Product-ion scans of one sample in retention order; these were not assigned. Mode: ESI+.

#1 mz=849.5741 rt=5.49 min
productMz: [184.072, 185.077, 413.306, 507.495, 589.521, 649.518, 650.523, 664.535, 790.543, 791.541, 804.553, 831.582, 832.551, 849.582]
y: [57, 5, 6, 11, 12, 177, 263, 16, 7, 183, 6, 35, 68, 999]

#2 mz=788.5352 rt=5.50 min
productMz: [184.072, 645.485, 646.492, 647.495, 730.535, 778.543, 779.542, 780.548]
y: [24, 98, 155, 999, 25, 20, 33, 35]

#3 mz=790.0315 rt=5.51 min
productMz: [184.072, 601.518, 617.454, 618.452, 647.492, 648.501, 649.505, 741.452, 742.467, 773.531, 778.544, 779.545, 780.562, 790.021]
y: [597, 789, 118, 95, 90, 257, 140, 153, 96, 117, 874, 999, 74, 167]

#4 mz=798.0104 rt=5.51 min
productMz: [184.075, 386.271, 450.301, 451.290, 550.325, 551.328, 551.352, 601.524, 625.528, 626.528, 683.408, 778.535, 795.473, 798.013]
y: [37, 26, 109, 38, 41, 50, 35, 31, 56, 53, 37, 35, 35, 999]

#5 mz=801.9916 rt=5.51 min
productMz: [184.071, 203.143, 219.174, 220.179, 617.456, 618.460, 619.468, 728.464, 742.454, 781.560, 784.524, 785.533, 802.003]
y: [33, 40, 999, 44, 30, 139, 27, 31, 158, 24, 118, 31, 88]

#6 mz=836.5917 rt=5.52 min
productMz: [184.073, 651.534, 695.504, 778.539]
y: [102, 258, 145, 999]

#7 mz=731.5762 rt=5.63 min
productMz: [125.000, 184.073, 185.076, 729.209]
y: [42, 999, 341, 83]

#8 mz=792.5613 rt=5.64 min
productMz: [184.073, 337.275, 339.290, 341.304, 385.273, 603.527, 651.531, 757.530, 775.546, 790.028, 792.555]
y: [153, 6, 199, 9, 18, 17, 14, 12, 59, 6, 999]

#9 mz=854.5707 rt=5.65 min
productMz: [184.073, 577.519, 837.554, 851.845, 854.570]
y: [164, 195, 31, 8, 999]

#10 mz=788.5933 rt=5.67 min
productMz: [184.073, 647.504, 730.540]
y: [62, 999, 434]

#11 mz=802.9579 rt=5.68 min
productMz: [184.073, 203.144, 219.175, 220.178, 619.472, 729.471, 743.463, 785.531]
y: [35, 31, 999, 468, 85, 26, 69, 220]

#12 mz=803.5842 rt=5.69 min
productMz: [184.073, 219.174, 220.177, 221.180, 619.474, 620.467, 730.473, 743.457, 744.460, 780.553, 786.534]
y: [102, 999, 774, 204, 50, 303, 33, 33, 356, 121, 354]

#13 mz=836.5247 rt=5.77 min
productMz: [341.305, 651.533, 695.504]
y: [25, 999, 227]

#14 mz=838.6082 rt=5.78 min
productMz: [184.073, 651.535, 652.538, 653.542, 697.518, 780.554]
y: [21, 132, 199, 999, 416, 187]

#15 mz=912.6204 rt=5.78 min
productMz: [341.306, 342.307, 651.537, 652.539, 727.566, 854.571]
y: [29, 25, 154, 999, 639, 95]

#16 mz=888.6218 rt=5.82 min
productMz: [184.073, 627.532, 628.539, 830.570, 888.616]
y: [88, 32, 180, 999, 221]

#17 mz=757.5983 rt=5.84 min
productMz: [125.000, 184.073, 185.076, 755.144]
y: [51, 999, 347, 89]

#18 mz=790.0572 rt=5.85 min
productMz: [647.503, 648.509, 649.512]
y: [112, 999, 631]

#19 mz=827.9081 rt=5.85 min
productMz: [184.070, 652.529, 686.496, 769.491, 769.558, 769.588, 792.557, 802.540, 806.561, 806.602, 807.555, 807.589, 809.580, 809.613]
y: [999, 240, 217, 184, 302, 153, 373, 156, 461, 481, 215, 849, 366, 592]

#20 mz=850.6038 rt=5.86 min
productMz: [184.073, 651.535, 695.503, 792.554]
y: [121, 999, 72, 987]

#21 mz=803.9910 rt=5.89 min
productMz: [124.998, 184.073, 619.462, 620.474, 647.513, 648.530, 744.459, 781.558, 783.563, 801.962]
y: [22, 999, 26, 97, 32, 28, 118, 35, 26, 24]

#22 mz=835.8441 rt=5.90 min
productMz: [184.074, 650.522, 651.534]
y: [72, 63, 999]

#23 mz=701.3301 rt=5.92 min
productMz: [59.062, 184.074, 560.476]
y: [67, 999, 206]

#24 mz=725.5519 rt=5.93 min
productMz: [413.259, 542.491, 666.482, 725.556]
y: [5, 129, 212, 999]

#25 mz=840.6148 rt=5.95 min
productMz: [184.073, 651.535, 655.553, 697.519, 698.521, 699.525, 782.570]
y: [51, 57, 29, 81, 149, 999, 473]

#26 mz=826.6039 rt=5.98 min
productMz: [184.074, 385.273, 627.537, 643.469, 671.499, 685.517, 708.542, 767.467, 768.552]
y: [153, 24, 145, 27, 263, 265, 23, 57, 999]

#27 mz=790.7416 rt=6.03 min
productMz: [184.073, 369.353, 404.388, 605.542, 647.504, 648.508, 649.517, 732.555]
y: [76, 63, 24, 24, 25, 38, 999, 193]

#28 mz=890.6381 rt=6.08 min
productMz: [184.074, 629.550, 630.553, 705.578, 806.563, 807.568, 832.576, 890.639]
y: [58, 88, 479, 40, 99, 999, 40, 48]

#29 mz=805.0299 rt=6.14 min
productMz: [124.997, 184.073, 185.081, 478.313, 621.508, 623.516, 732.532, 732.558, 745.462, 783.591, 784.568, 785.556, 785.584]
y: [22, 999, 36, 44, 206, 67, 91, 200, 92, 75, 75, 38, 219]

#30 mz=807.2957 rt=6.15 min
productMz: [86.098, 125.000, 184.073, 184.963, 185.075, 496.341, 497.344, 804.997]
y: [41, 92, 999, 31, 254, 24, 21, 107]

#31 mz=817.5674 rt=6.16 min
productMz: [184.072, 623.506, 632.560, 645.487, 676.529, 759.565, 769.477, 806.569, 807.574, 808.572, 809.572, 810.579]
y: [205, 22, 28, 144, 109, 35, 163, 999, 49, 32, 49, 26]

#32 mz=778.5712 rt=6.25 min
productMz: [184.072, 623.502, 637.516, 720.556, 758.571]
y: [279, 842, 999, 31, 124]

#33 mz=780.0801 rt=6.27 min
productMz: [146.980, 184.074, 185.077, 575.492, 597.491, 624.529, 625.499, 625.543, 638.513, 721.490, 758.574, 759.540, 759.576, 760.574]
y: [27, 606, 45, 75, 291, 106, 122, 35, 35, 187, 722, 79, 999, 544]

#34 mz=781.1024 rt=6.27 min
productMz: [184.074, 597.486, 598.484, 624.485, 624.508, 625.499, 721.472, 722.480, 758.548, 759.463, 759.563, 759.599, 760.575, 761.581]
y: [881, 999, 439, 292, 312, 312, 431, 326, 258, 344, 344, 461, 323, 716]

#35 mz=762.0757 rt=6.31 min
productMz: [125.000, 184.073, 185.076, 186.078, 187.079]
y: [48, 999, 379, 318, 47]

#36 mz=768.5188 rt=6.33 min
productMz: [579.535, 599.503, 627.521, 751.550]
y: [999, 107, 63, 83]

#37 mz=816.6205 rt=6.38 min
productMz: [184.072, 389.304, 631.562, 675.533, 758.567, 806.565, 807.573, 808.586, 809.593]
y: [139, 21, 47, 602, 999, 32, 28, 104, 28]

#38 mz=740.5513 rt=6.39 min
productMz: [313.274, 599.501]
y: [139, 999]

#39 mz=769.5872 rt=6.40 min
productMz: [184.074, 579.535, 580.537, 599.505, 600.506, 626.523, 627.524, 628.526, 752.554]
y: [30, 41, 394, 21, 161, 210, 192, 999, 39]

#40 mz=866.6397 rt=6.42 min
productMz: [184.073, 725.549, 808.584]
y: [49, 999, 514]

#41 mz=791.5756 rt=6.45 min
productMz: [125.000, 184.073, 185.076, 550.330, 551.332, 606.554, 649.520, 650.521, 789.045, 791.570]
y: [14, 227, 86, 14, 27, 55, 101, 651, 33, 999]

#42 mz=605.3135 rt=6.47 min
productMz: [109.099, 117.009, 347.171, 403.253, 575.302, 605.312]
y: [7, 50, 12, 10, 314, 999]

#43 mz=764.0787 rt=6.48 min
productMz: [579.533, 623.503]
y: [189, 999]

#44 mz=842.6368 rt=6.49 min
productMz: [184.073, 657.573, 659.501, 701.551, 783.496, 784.585]
y: [76, 40, 42, 999, 51, 748]

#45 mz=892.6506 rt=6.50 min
productMz: [184.072, 264.268, 265.269, 532.533, 548.540, 549.541, 550.542, 568.563, 707.586, 809.590, 834.597, 874.652, 892.645]
y: [80, 26, 26, 22, 42, 85, 136, 22, 100, 34, 999, 259, 720]

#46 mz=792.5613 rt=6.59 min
productMz: [184.073, 651.533, 734.569, 790.054]
y: [480, 999, 176, 42]

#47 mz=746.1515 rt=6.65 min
productMz: [184.073, 185.075, 478.325, 573.485, 574.493, 697.475, 698.477, 734.567, 735.572]
y: [999, 57, 25, 53, 34, 51, 63, 456, 415]

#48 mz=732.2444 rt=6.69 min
productMz: [124.998, 184.073, 185.076, 591.527]
y: [25, 999, 100, 69]

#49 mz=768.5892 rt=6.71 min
productMz: [184.073, 627.534, 760.586, 768.580]
y: [143, 511, 15, 999]

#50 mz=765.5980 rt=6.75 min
productMz: [184.072, 185.076, 186.077, 187.080, 387.280, 579.529, 580.538, 623.503, 624.505, 763.144, 765.599]
y: [64, 37, 44, 14, 6, 5, 47, 12, 187, 5, 999]

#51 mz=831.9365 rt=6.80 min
productMz: [124.998, 184.072, 185.074, 649.535, 690.554, 772.499, 773.515, 786.606, 810.600, 810.654, 811.611, 812.605, 812.638, 828.541]
y: [41, 999, 101, 53, 442, 49, 77, 82, 527, 67, 659, 120, 73, 78]

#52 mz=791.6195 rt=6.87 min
productMz: [184.074, 606.555, 650.522, 651.535]
y: [28, 25, 50, 999]

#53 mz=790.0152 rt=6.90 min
productMz: [125.000, 184.074, 185.076, 186.078, 187.079, 605.551, 649.491, 649.525, 651.526]
y: [57, 999, 356, 246, 58, 140, 43, 136, 128]

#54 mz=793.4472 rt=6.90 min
productMz: [341.306, 342.310, 354.281, 355.284, 386.279, 650.460, 651.534, 652.538, 653.608, 654.011, 654.217, 654.599, 791.024]
y: [39, 33, 24, 27, 23, 34, 427, 999, 36, 35, 69, 205, 30]

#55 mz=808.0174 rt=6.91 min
productMz: [184.073, 185.075, 625.513, 625.533, 651.536, 652.539, 653.543, 749.511, 786.597, 786.636, 787.600, 788.605]
y: [999, 103, 62, 34, 51, 344, 126, 96, 73, 22, 143, 30]

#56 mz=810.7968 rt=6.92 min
productMz: [86.098, 125.000, 184.073, 184.856, 184.963, 185.168, 506.362, 524.371, 526.329, 808.016]
y: [42, 96, 999, 32, 54, 34, 26, 77, 34, 185]

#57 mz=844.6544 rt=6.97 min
productMz: [184.072, 659.597, 703.562, 786.600, 844.645]
y: [100, 64, 106, 999, 276]

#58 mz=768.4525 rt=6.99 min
productMz: [203.179, 269.226, 330.279, 341.304, 361.274, 395.315, 482.324, 625.535, 627.533, 628.582, 628.980, 629.178, 629.553, 766.103]
y: [36, 28, 47, 201, 28, 27, 27, 30, 999, 22, 25, 50, 28, 27]

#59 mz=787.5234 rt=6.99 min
productMz: [86.098, 125.000, 184.073, 185.075, 524.365, 525.373, 604.540, 785.090]
y: [28, 72, 999, 428, 29, 36, 23, 159]

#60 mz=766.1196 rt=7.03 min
productMz: [164.010, 184.073, 378.274, 379.279, 380.274, 387.288, 388.294, 389.299, 603.539, 624.547, 625.525, 651.527, 723.488, 723.516]
y: [86, 62, 85, 91, 66, 200, 320, 136, 120, 63, 999, 104, 124, 90]

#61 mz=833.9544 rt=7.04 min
productMz: [124.999, 184.073, 185.072, 649.525, 650.513, 650.542, 746.596, 774.483, 774.515, 774.594, 775.506, 775.603, 809.578, 831.942]
y: [29, 999, 27, 21, 38, 51, 21, 22, 39, 56, 26, 888, 24, 21]

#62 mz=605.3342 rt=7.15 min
productMz: [159.080, 213.161, 215.142, 223.051, 241.063, 243.174, 271.205, 279.114, 297.124, 335.177, 343.085, 361.094, 493.189, 549.254]
y: [58, 61, 154, 294, 86, 75, 400, 999, 131, 877, 111, 72, 135, 208]

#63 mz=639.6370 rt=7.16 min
productMz: [88.113, 123.120, 264.267, 510.205, 534.514, 534.538, 534.566, 552.531, 566.252, 590.523, 622.313, 622.422, 639.634]
y: [313, 11, 50, 34, 182, 94, 24, 144, 115, 37, 258, 38, 999]

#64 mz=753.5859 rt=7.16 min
productMz: [279.269, 361.274, 362.280, 364.260, 365.266, 389.306, 390.309, 392.294, 393.293, 512.313, 513.319, 611.535, 612.542, 735.539]
y: [30, 75, 84, 461, 302, 678, 999, 58, 50, 46, 86, 41, 558, 38]

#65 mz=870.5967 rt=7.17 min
productMz: [184.073, 729.582, 812.617]
y: [80, 164, 999]

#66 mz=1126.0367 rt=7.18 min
productMz: [574.517]
y: [999]

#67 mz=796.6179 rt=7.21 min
productMz: [184.073, 653.551, 654.554, 655.556]
y: [81, 114, 201, 999]

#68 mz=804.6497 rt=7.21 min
productMz: [184.073, 385.272, 386.276, 387.283, 418.307, 419.311, 420.314, 663.567, 746.607]
y: [201, 23, 51, 27, 22, 32, 23, 50, 999]

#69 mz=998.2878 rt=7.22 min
productMz: [223.069, 281.050, 341.022, 355.069, 371.105, 415.032, 429.089, 445.123, 503.095, 503.113, 812.622, 963.234, 963.274, 998.293]
y: [23, 34, 53, 150, 152, 23, 125, 91, 29, 35, 79, 49, 39, 999]

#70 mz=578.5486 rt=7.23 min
productMz: [191.169, 250.249, 262.253, 264.264, 276.266, 280.261, 542.514, 542.542, 560.537]
y: [28, 84, 469, 51, 55, 40, 49, 68, 999]

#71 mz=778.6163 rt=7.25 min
productMz: [385.274, 386.278, 387.289, 389.305, 390.276, 392.293, 393.297, 415.321, 637.555]
y: [32, 59, 259, 90, 45, 125, 28, 26, 999]

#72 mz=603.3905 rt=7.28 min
productMz: [67.056]
y: [999]

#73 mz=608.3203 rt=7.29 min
productMz: [261.221, 272.210, 279.112, 280.117, 281.121, 313.273, 335.259, 336.180, 337.184, 338.183, 552.265, 573.483, 591.498, 608.325]
y: [21, 20, 26, 44, 38, 140, 59, 31, 35, 23, 21, 203, 70, 999]

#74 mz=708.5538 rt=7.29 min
productMz: [184.072, 215.180, 227.180, 289.257, 293.227, 311.235, 363.291, 365.321, 385.277, 667.233, 673.528, 691.525, 691.547, 708.554]
y: [27, 14, 15, 17, 24, 31, 374, 13, 98, 73, 112, 84, 50, 999]

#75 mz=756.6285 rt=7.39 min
productMz: [126.022, 184.074, 264.269, 282.280, 558.562, 576.573, 594.587, 613.559, 614.562, 615.566, 697.472, 738.624, 739.593]
y: [24, 111, 227, 22, 112, 393, 57, 29, 69, 312, 21, 999, 180]

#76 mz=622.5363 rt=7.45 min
productMz: [263.258, 299.260, 313.288, 325.277, 327.289, 337.266, 337.285, 339.285, 363.288, 513.471, 587.499, 604.599, 605.513, 622.541]
y: [43, 139, 57, 297, 32, 146, 118, 40, 113, 43, 999, 86, 321, 690]

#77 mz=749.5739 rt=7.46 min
productMz: [184.073, 365.268, 385.275, 386.279, 605.553, 606.556, 607.556, 608.559, 749.580]
y: [24, 14, 23, 34, 34, 176, 118, 691, 999]

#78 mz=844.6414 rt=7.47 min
productMz: [184.072, 197.080, 659.598, 703.548, 741.472, 784.509, 784.536, 784.592, 785.537, 786.594, 788.603, 809.601, 827.613, 827.672]
y: [88, 87, 299, 35, 62, 127, 84, 44, 67, 999, 35, 57, 107, 40]

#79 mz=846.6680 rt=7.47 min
productMz: [184.073, 661.614, 705.580, 788.616]
y: [74, 57, 999, 806]

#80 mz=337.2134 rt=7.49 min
productMz: [59.063, 166.091, 167.152, 320.297, 337.215]
y: [999, 45, 23, 31, 632]

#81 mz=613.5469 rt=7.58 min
productMz: [313.272, 314.277, 315.279, 316.282, 337.275, 338.278, 339.281, 340.284, 576.509, 577.508, 578.513, 596.522, 613.550]
y: [139, 277, 275, 120, 60, 170, 265, 124, 71, 50, 999, 70, 878]

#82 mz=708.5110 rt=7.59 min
productMz: [439.204, 495.267, 551.331, 607.385, 663.454, 708.509]
y: [16, 116, 132, 207, 467, 999]

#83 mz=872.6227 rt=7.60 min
productMz: [184.074, 309.280, 687.620, 731.596, 814.630, 872.628]
y: [51, 29, 217, 328, 712, 999]

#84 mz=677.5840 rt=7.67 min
productMz: [59.063, 407.258, 579.527, 677.581]
y: [166, 6, 30, 999]

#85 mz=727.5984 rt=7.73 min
productMz: [59.063, 586.528, 665.522, 667.486, 668.486, 685.444, 686.434, 686.497, 727.600]
y: [91, 31, 17, 45, 33, 34, 705, 71, 999]

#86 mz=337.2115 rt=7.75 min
productMz: [59.063, 279.094, 337.213]
y: [999, 102, 979]

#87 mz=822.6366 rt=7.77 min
productMz: [184.072, 185.079, 626.585, 681.581, 750.575, 763.570, 764.609, 809.610, 809.651, 809.698, 810.637, 813.674, 819.984, 822.635]
y: [47, 9, 10, 149, 19, 13, 35, 8, 82, 9, 12, 15, 11, 999]

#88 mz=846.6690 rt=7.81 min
productMz: [184.073, 661.618, 787.674, 788.631]
y: [105, 63, 23, 999]

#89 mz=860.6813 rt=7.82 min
productMz: [184.074, 675.630, 677.559, 719.602, 801.538, 802.630, 830.638]
y: [92, 168, 39, 69, 80, 999, 38]

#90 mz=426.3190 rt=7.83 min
productMz: [85.098, 136.935, 162.946, 184.075, 264.273, 318.977, 417.325, 426.324]
y: [11, 14, 113, 24, 130, 41, 166, 999]

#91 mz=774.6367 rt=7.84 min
productMz: [184.073, 633.582, 774.627]
y: [129, 471, 999]

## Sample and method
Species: Mus musculus
This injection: material: tibialis anterior skeletal muscle; health: muscular dystrophy model; genotype: mdx/mTR mutant; method: positive mode
Study: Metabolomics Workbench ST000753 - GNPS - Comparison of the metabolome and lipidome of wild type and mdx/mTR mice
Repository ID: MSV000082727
